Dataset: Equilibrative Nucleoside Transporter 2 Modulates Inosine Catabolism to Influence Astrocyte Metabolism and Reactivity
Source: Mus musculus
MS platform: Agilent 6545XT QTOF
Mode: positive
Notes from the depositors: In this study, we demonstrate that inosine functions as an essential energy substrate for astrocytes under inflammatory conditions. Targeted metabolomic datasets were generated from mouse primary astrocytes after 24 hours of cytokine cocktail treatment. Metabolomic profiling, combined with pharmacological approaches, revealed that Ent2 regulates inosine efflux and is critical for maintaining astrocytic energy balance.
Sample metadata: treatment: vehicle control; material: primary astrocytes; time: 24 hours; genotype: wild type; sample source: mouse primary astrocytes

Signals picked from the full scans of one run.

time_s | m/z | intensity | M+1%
137 | 227.095 | 5.3e2 | -
137 | 240.043 | 4.8e2 | -
138 | 129.102 | 5.6e2 | -
138 | 251.982 | 5.5e2 | -
138 | 83.085 | 4.2e2 | -
138 | 359.124 | 3.4e2 | -
138 | 174.038 | 1.3e3 | -
138 | 114.066 | 8.4e2 | -
138 | 111.044 | 4.7e2 | -
138 | 195.122 | 3.5e2 | -
138 | 109.039 | 3.4e2 | -
138 | 126.092 | 2.7e2 | -
139 | 111.055 | 4.0e2 | -
139 | 165.054 | 2.5e2 | -
139 | 291.070 | 7.3e2 | -
139 | 253.128 | 6.0e2 | -
139 | 125.060 | 3.1e2 | -
140 | 210.196 | 2.9e2 | -
140 | 303.185 | 1.2e3 | -
140 | 204.116 | 6.0e2 | -
140 | 447.344 | 4.2e2 | -
140 | 326.091 | 2.9e2 | -
141 | 379.115 | 1.2e3 | -
141 | 122.096 | 6.5e2 | -
141 | 307.044 | 3.7e2 | -
141 | 219.043 | 5.6e2 | -
142 | 103.086 | 1.4e3 | -
142 | 84.974 | 1.0e3 | -
142 | 240.078 | 1.0e3 | -
142 | 109.076 | 1.0e3 | -
142 | 228.098 | 6.2e2 | -
142 | 355.117 | 4.0e2 | -
142 | 395.089 | 3.1e2 | -
142 | 216.031 | 3.0e2 | -
142 | 215.138 | 2.8e2 | -
142 | 185.038 | 1.4e3 | -
142 | 196.006 | 1.3e3 | -
142 | 170.027 | 1.2e3 | -
142 | 246.067 | 1.1e3 | -
142 | 250.080 | 7.5e2 | -
142 | 222.084 | 7.4e2 | -
142 | 213.032 | 6.8e2 | -
142 | 168.011 | 5.9e2 | -
142 | 126.001 | 4.8e2 | -
142 | 250.987 | 3.6e2 | -
142 | 176.066 | 3.0e2 | -
143 | 306.049 | 1.0e3 | -
143 | 100.040 | 7.7e2 | -
143 | 98.006 | 5.8e2 | -
143 | 101.070 | 4.9e2 | -
143 | 233.059 | 4.7e2 | -
143 | 247.056 | 4.5e2 | -
143 | 225.206 | 4.0e2 | -
143 | 184.180 | 3.8e2 | -
143 | 322.023 | 3.7e2 | -
143 | 324.007 | 3.7e2 | -
143 | 216.080 | 3.0e2 | -
143 | 129.066 | 3.0e2 | -
143 | 102.001 | 5.3e2 | -
143 | 137.097 | 4.6e2 | -
143 | 59.049 | 3.1e2 | -
144 | 223.021 | 8.6e2 | -
144 | 128.016 | 8.1e2 | -
144 | 90.055 | 5.8e2 | -
144 | 103.039 | 4.8e2 | -
144 | 413.265 | 4.1e2 | -
144 | 237.195 | 3.8e2 | -
144 | 124.025 | 3.4e2 | -
144 | 253.141 | 3.2e2 | -
144 | 110.060 | 3.1e2 | -
144 | 304.900 | 2.7e2 | -
145 | 144.927 | 1.3e3 | -
145 | 202.106 | 8.5e2 | -
145 | 231.083 | 6.3e2 | -
145 | 244.931 | 3.5e2 | -
145 | 118.122 | 5.8e2 | -
145 | 95.024 | 4.1e2 | -
145 | 163.096 | 3.7e2 | -
145 | 150.111 | 3.7e2 | -
145 | 170.118 | 3.5e2 | -
145 | 108.044 | 2.8e2 | -
146 | 194.117 | 1.1e3 | -
146 | 160.901 | 4.5e2 | -
146 | 209.101 | 4.5e2 | -
146 | 130.086 | 3.4e2 | -
146 | 82.998 | 4.5e2 | -
146 | 199.192 | 3.2e2 | -
146 | 81.913 | 3.0e2 | -
146 | 105.954 | 2.9e2 | -
147 | 157.169 | 5.8e2 | -
147 | 269.161 | 4.4e2 | -
147 | 176.091 | 4.1e2 | -
147 | 183.086 | 3.8e2 | -
147 | 237.196 | 3.2e2 | -
147 | 143.027 | 5.4e2 | -
147 | 85.910 | 5.0e2 | -
147 | 266.074 | 4.4e2 | -
148 | 74.060 | 9.6e2 | -
148 | 229.063 | 3.8e2 | -
148 | 372.248 | 3.1e2 | -
